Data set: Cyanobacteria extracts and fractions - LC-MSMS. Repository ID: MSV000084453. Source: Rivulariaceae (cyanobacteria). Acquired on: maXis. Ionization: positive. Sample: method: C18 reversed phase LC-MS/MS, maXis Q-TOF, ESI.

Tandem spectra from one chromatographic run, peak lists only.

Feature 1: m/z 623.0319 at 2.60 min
(289.929,55)
(331.943,101)
(351.951,75)
(393.964,170)
(413.970,113)
(415.966,97)
(455.982,148)
(457.978,52)
(475.989,192)
(477.986,307)
(540.003,879)
(541.008,82)
(558.015,264)
(623.031,999)

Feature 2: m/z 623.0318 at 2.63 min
(289.930,48)
(331.944,93)
(351.950,76)
(393.963,183)
(413.969,136)
(415.965,108)
(455.982,171)
(457.977,50)
(475.990,197)
(477.985,340)
(540.004,830)
(541.004,100)
(558.015,296)
(623.031,999)

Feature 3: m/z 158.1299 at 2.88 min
(63.960,215)
(67.956,38)
(72.901,35)
(78.986,999)
(79.991,43)
(80.982,70)
(85.971,78)
(94.977,208)
(95.974,39)
(102.062,46)
(103.984,88)
(107.960,35)
(115.977,48)
(158.131,72)

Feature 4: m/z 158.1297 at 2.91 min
(63.960,165)
(65.956,41)
(76.963,39)
(78.986,999)
(80.983,69)
(85.970,127)
(94.977,206)
(103.982,155)
(106.969,49)
(112.999,42)
(115.977,127)
(124.982,68)
(133.950,41)
(143.952,39)

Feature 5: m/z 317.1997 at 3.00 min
(84.925,330)
(102.939,33)
(109.072,43)
(119.057,42)
(133.075,41)
(145.076,53)
(147.090,35)
(162.950,999)
(173.107,29)
(180.962,827)
(182.963,33)
(197.113,31)
(198.975,230)
(240.972,60)

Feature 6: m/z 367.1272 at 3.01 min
(84.926,61)
(119.056,63)
(136.947,123)
(152.919,121)
(154.962,80)
(172.972,80)
(177.064,61)
(195.043,805)
(214.898,187)
(230.940,88)
(281.084,999)
(282.090,99)
(290.896,59)
(367.125,647)

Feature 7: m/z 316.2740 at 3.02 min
(84.926,273)
(95.054,34)
(102.940,33)
(105.038,44)
(119.057,75)
(133.074,63)
(134.953,38)
(143.060,34)
(161.071,40)
(162.950,999)
(180.962,810)
(198.975,263)
(225.024,37)
(240.971,72)

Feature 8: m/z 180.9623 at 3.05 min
(74.991,421)
(100.972,374)
(114.923,614)
(130.955,292)
(132.935,999)
(132.986,256)
(148.970,266)
(149.021,222)
(150.949,684)
(150.998,477)
(158.000,233)
(158.980,232)
(168.961,493)
(169.012,488)

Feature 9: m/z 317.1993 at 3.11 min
(84.925,307)
(91.020,58)
(102.939,48)
(105.040,42)
(121.071,64)
(133.075,77)
(135.089,46)
(162.949,999)
(171.094,45)
(180.962,749)
(198.975,300)
(201.107,42)
(225.027,45)
(240.971,67)

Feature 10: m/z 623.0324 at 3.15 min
(289.929,49)
(331.944,91)
(351.950,84)
(393.964,210)
(413.969,123)
(415.968,116)
(455.984,160)
(457.980,45)
(475.990,195)
(477.986,348)
(540.004,857)
(541.006,103)
(558.016,266)
(623.032,999)

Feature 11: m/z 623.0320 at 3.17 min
(289.930,64)
(331.942,108)
(351.949,55)
(393.964,187)
(413.970,115)
(415.966,122)
(455.983,165)
(457.980,60)
(475.990,185)
(477.985,306)
(540.004,844)
(541.006,92)
(558.015,284)
(623.032,999)

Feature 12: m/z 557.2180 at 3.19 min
(162.949,74)
(195.043,137)
(213.048,105)
(276.066,69)
(281.087,900)
(299.099,430)
(367.128,394)
(368.124,94)
(385.143,251)
(386.140,105)
(453.175,118)
(471.185,191)
(472.178,75)
(557.217,999)

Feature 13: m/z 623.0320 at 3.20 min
(289.929,50)
(331.943,106)
(351.951,69)
(393.963,187)
(413.970,126)
(415.966,115)
(455.983,167)
(457.976,57)
(475.989,187)
(477.985,315)
(540.004,873)
(541.006,100)
(558.015,276)
(623.031,999)

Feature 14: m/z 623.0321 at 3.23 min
(289.930,59)
(331.943,96)
(351.950,56)
(393.963,162)
(413.969,103)
(415.965,110)
(455.981,152)
(457.979,43)
(475.989,165)
(477.985,298)
(540.004,877)
(541.006,89)
(558.015,261)
(623.032,999)

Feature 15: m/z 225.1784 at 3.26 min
(83.051,494)
(84.926,76)
(100.080,123)
(143.091,740)
(144.095,75)
(190.981,543)
(191.980,103)
(192.975,92)
(207.013,328)
(208.011,120)
(208.993,826)
(209.994,159)
(210.992,166)
(225.179,999)

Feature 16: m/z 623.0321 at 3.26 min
(289.931,47)
(331.943,67)
(351.951,45)
(393.964,153)
(413.970,95)
(415.966,105)
(455.983,123)
(457.980,47)
(475.988,143)
(477.985,280)
(540.004,772)
(541.009,111)
(558.015,238)
(623.032,999)

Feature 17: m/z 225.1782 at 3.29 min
(83.054,94)
(102.938,111)
(143.092,438)
(151.000,151)
(176.964,93)
(190.980,844)
(191.979,173)
(192.974,167)
(207.014,976)
(208.015,304)
(208.992,999)
(209.991,221)
(210.993,284)
(225.178,166)

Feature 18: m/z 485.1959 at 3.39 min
(195.042,305)
(196.047,50)
(209.060,390)
(213.055,286)
(281.086,219)
(295.102,780)
(296.105,135)
(299.097,604)
(300.102,67)
(331.210,33)
(381.145,508)
(382.150,90)
(385.139,206)
(485.195,999)

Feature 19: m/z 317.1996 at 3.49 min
(84.925,314)
(102.941,88)
(119.055,70)
(121.074,62)
(131.058,90)
(149.068,53)
(157.075,63)
(161.071,74)
(162.950,999)
(177.068,55)
(180.963,755)
(197.111,65)
(198.975,272)
(240.969,124)

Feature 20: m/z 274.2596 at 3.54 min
(74.894,52)
(84.924,42)
(88.042,118)
(106.057,55)
(152.920,43)
(170.932,72)
(172.927,22)
(210.932,24)
(230.231,34)
(230.900,22)
(256.249,209)
(257.247,38)
(274.259,999)

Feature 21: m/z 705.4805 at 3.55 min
(107.055,131)
(123.052,217)
(129.027,384)
(147.091,146)
(151.087,146)
(163.089,125)
(165.069,144)
(179.121,144)
(183.116,472)
(193.066,192)
(211.078,137)
(223.151,999)
(251.112,161)
(263.185,252)

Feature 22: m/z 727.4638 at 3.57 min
(329.150,6)
(337.160,13)
(513.336,196)
(514.342,53)
(515.344,13)
(665.463,22)
(666.459,11)
(727.462,999)

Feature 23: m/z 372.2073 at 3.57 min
(165.062,479)
(174.068,401)
(178.070,389)
(185.080,230)
(194.086,745)
(198.089,238)
(207.094,695)
(216.101,669)
(253.128,264)
(265.142,240)
(291.158,999)
(293.194,216)
(299.174,418)
(299.674,195)

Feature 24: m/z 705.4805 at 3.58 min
(107.055,219)
(123.052,229)
(125.068,172)
(129.027,430)
(135.090,165)
(145.076,173)
(147.091,171)
(155.083,190)
(161.108,179)
(183.116,655)
(193.066,275)
(223.151,999)
(251.112,226)
(263.185,243)

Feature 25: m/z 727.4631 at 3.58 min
(129.028,8)
(263.184,8)
(337.159,7)
(413.259,12)
(513.337,262)
(514.340,63)
(515.342,15)
(622.030,8)
(661.256,6)
(665.459,30)
(666.460,10)
(695.441,8)
(725.444,8)
(727.463,999)

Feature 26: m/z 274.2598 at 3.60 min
(74.897,41)
(76.893,29)
(84.924,35)
(88.042,141)
(102.059,42)
(145.080,38)
(152.920,67)
(154.962,29)
(212.929,29)
(230.236,35)
(241.217,38)
(256.248,159)
(257.255,30)
(274.260,999)

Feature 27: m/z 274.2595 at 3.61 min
(70.026,31)
(88.041,86)
(95.055,24)
(105.036,30)
(106.054,64)
(107.061,24)
(136.949,58)
(152.917,38)
(158.903,32)
(170.933,51)
(215.009,28)
(241.220,38)
(256.248,174)
(274.259,999)

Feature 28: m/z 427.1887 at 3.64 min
(158.941,98)
(195.041,262)
(213.054,393)
(223.072,76)
(237.092,420)
(238.096,180)
(252.896,77)
(281.082,193)
(299.098,381)
(309.118,113)
(323.135,784)
(324.140,160)
(385.140,249)
(427.186,999)

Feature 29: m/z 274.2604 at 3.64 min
(88.043,132)
(102.061,76)
(106.055,91)
(152.923,54)
(170.931,32)
(179.086,23)
(190.941,27)
(192.920,33)
(210.932,20)
(235.150,19)
(256.247,165)
(257.252,71)
(274.259,999)

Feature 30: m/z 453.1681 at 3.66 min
(130.973,37)
(195.043,459)
(196.046,58)
(281.086,999)
(282.090,139)
(313.193,48)
(325.060,28)
(330.907,37)
(331.204,79)
(332.209,37)
(367.127,442)
(368.134,149)
(369.138,35)
(453.168,599)

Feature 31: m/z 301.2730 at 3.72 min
(84.926,65)
(95.055,33)
(109.069,22)
(147.091,22)
(148.997,22)
(162.950,159)
(180.963,118)
(183.155,40)
(198.976,23)
(240.184,37)
(240.216,999)
(241.219,103)

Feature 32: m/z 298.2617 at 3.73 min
(81.035,165)
(84.927,203)
(85.068,105)
(95.054,205)
(102.939,84)
(109.070,114)
(147.093,114)
(161.107,177)
(162.951,300)
(180.962,392)
(183.153,126)
(198.975,119)
(236.968,199)
(240.216,999)

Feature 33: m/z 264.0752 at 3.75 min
(190.980,132)
(191.980,25)
(192.978,22)
(207.013,264)
(208.014,43)
(208.992,200)
(209.994,39)
(210.989,25)
(225.025,999)
(226.026,168)
(227.005,250)
(228.005,62)

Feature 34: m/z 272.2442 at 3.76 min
(88.043,757)
(100.043,748)
(106.060,548)
(136.947,372)
(152.919,581)
(170.932,799)
(172.928,999)
(188.946,401)
(227.022,485)
(241.079,519)
(254.233,794)
(255.236,380)
(256.245,447)
(272.244,368)

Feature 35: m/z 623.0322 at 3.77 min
(289.930,48)
(331.944,94)
(351.952,67)
(393.963,176)
(413.970,122)
(415.967,123)
(455.983,175)
(475.990,170)
(477.986,315)
(540.005,842)
(541.006,100)
(558.015,278)
(623.032,999)

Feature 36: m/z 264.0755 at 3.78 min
(190.981,81)
(207.013,270)
(208.014,56)
(208.993,224)
(209.994,22)
(225.025,999)
(226.025,192)
(227.006,225)
(228.004,47)

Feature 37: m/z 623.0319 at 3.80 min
(289.929,69)
(331.943,139)
(351.951,92)
(393.964,212)
(413.970,127)
(415.964,138)
(455.983,183)
(457.980,63)
(475.989,204)
(477.984,349)
(540.004,895)
(541.006,109)
(558.014,297)
(623.031,999)

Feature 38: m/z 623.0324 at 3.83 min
(289.930,60)
(331.943,109)
(351.951,75)
(393.964,214)
(413.971,129)
(415.966,121)
(455.982,189)
(457.979,51)
(475.990,211)
(477.986,346)
(540.004,862)
(541.006,114)
(558.016,295)
(623.032,999)

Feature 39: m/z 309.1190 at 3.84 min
(74.895,87)
(76.894,94)
(136.948,317)
(152.920,999)
(154.918,269)
(154.960,220)
(170.933,438)
(172.931,256)
(172.972,89)
(188.944,430)
(190.941,96)
(230.943,71)
(232.944,57)
(309.122,95)

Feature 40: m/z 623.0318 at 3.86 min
(289.931,54)
(331.944,71)
(351.952,65)
(393.963,157)
(413.971,102)
(415.967,108)
(455.983,114)
(457.977,50)
(475.989,152)
(477.986,291)
(540.004,756)
(541.005,77)
(558.014,235)
(623.032,999)

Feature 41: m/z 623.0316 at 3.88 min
(289.931,52)
(331.943,82)
(351.951,79)
(393.963,176)
(413.972,125)
(415.967,120)
(455.982,166)
(457.978,56)
(475.990,202)
(477.986,329)
(540.004,844)
(541.006,109)
(558.015,261)
(623.032,999)

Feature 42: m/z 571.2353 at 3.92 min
(195.042,180)
(209.059,132)
(213.055,145)
(281.086,258)
(295.103,383)
(299.099,300)
(367.130,54)
(381.145,432)
(382.149,108)
(385.137,269)
(467.185,292)
(468.184,53)
(471.180,137)
(571.234,999)

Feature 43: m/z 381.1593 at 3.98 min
(142.913,286)
(147.090,44)
(163.011,40)
(180.962,40)
(195.043,597)
(195.075,44)
(198.926,44)
(209.059,722)
(210.069,62)
(281.085,564)
(282.088,42)
(295.103,999)
(296.108,62)
(297.119,75)

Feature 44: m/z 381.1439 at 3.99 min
(142.913,51)
(195.043,360)
(196.048,29)
(209.060,665)
(210.063,28)
(251.105,39)
(281.086,403)
(282.088,40)
(295.102,999)
(296.106,61)
(331.203,32)
(339.185,29)
(352.229,29)
(381.143,772)

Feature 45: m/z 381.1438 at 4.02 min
(152.019,153)
(154.050,270)
(156.057,235)
(165.063,426)
(174.068,714)
(185.079,342)
(194.087,999)
(195.041,308)
(207.094,780)
(209.058,520)
(216.100,459)
(281.085,220)
(295.102,414)
(381.145,467)

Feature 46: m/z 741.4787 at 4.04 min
(207.095,10)
(216.100,8)
(240.121,7)
(251.109,8)
(265.142,37)
(379.216,35)
(379.718,19)
(513.337,249)
(514.341,69)
(515.343,13)
(738.471,25)
(738.972,22)
(739.472,14)
(741.479,999)

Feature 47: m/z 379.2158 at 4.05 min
(165.062,267)
(174.069,364)
(185.080,251)
(194.086,999)
(198.089,140)
(203.092,123)
(206.069,81)
(207.095,892)
(216.101,750)
(227.112,110)
(240.121,317)
(256.135,159)
(265.141,476)
(379.215,115)

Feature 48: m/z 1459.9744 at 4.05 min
(741.479,999)
(742.483,408)
(743.486,105)

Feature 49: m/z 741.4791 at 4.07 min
(207.095,8)
(216.101,8)
(251.110,11)
(265.141,27)
(379.216,24)
(379.718,11)
(513.338,286)
(514.341,77)
(515.343,13)
(738.469,12)
(738.972,11)
(739.468,10)
(741.479,999)

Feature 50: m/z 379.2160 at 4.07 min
(152.016,107)
(165.062,232)
(174.068,395)
(185.080,249)
(194.086,999)
(198.089,138)
(203.092,149)
(207.095,853)
(216.100,791)
(227.112,118)
(240.122,304)
(256.135,141)
(265.141,400)
(379.216,105)

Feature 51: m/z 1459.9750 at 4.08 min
(741.479,999)
(742.482,365)
(743.485,113)
(744.487,20)

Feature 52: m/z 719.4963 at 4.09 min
(101.028,243)
(119.055,117)
(133.074,112)
(143.045,999)
(147.091,118)
(155.082,154)
(161.108,125)
(183.117,390)
(207.083,269)
(223.150,759)
(224.154,132)
(251.112,307)
(263.186,258)
(265.130,134)

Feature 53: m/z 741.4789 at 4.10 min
(251.108,10)
(265.143,8)
(395.196,12)
(497.269,16)
(513.338,234)
(514.340,71)
(515.346,14)
(738.459,15)
(739.464,72)
(741.478,999)

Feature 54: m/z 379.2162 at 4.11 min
(152.015,134)
(165.062,141)
(174.068,453)
(179.044,118)
(185.082,298)
(194.085,921)
(198.089,184)
(203.093,121)
(207.095,999)
(216.101,833)
(228.085,113)
(240.121,204)
(256.134,158)
(265.141,418)

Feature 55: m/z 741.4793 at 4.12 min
(199.113,6)
(223.149,6)
(251.107,11)
(269.117,10)
(427.198,6)
(497.271,15)
(498.276,6)
(511.322,14)
(512.326,6)
(513.337,217)
(514.341,79)
(515.343,21)
(739.466,95)
(741.479,999)

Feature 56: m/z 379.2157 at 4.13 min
(165.062,355)
(174.068,323)
(185.080,278)
(194.085,999)
(198.088,161)
(203.092,170)
(206.069,103)
(207.096,742)
(216.100,977)
(227.114,124)
(240.121,334)
(256.136,191)
(265.142,543)
(339.182,151)

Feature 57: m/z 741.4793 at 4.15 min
(194.086,11)
(199.114,14)
(251.108,14)
(269.124,12)
(299.047,14)
(359.016,10)
(395.199,13)
(439.226,13)
(497.276,24)
(513.337,270)
(514.345,69)
(515.343,17)
(739.460,83)
(741.479,999)

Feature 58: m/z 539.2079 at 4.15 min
(157.074,57)
(195.043,639)
(225.026,57)
(281.086,999)
(282.087,110)
(330.910,50)
(355.059,70)
(367.127,739)
(368.135,115)
(419.907,53)
(435.280,60)
(453.166,304)
(454.168,63)
(539.206,922)

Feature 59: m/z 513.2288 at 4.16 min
(195.043,283)
(213.054,189)
(237.092,205)
(281.086,345)
(299.098,432)
(323.136,458)
(324.137,99)
(385.141,238)
(386.143,66)
(395.161,58)
(409.176,287)
(471.179,76)
(511.265,70)
(513.228,999)

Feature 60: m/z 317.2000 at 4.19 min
(84.925,379)
(91.021,95)
(93.038,88)
(102.939,90)
(107.056,155)
(119.057,212)
(121.071,85)
(131.058,138)
(133.074,158)
(162.950,999)
(180.962,902)
(197.114,90)
(198.974,289)
(240.971,77)
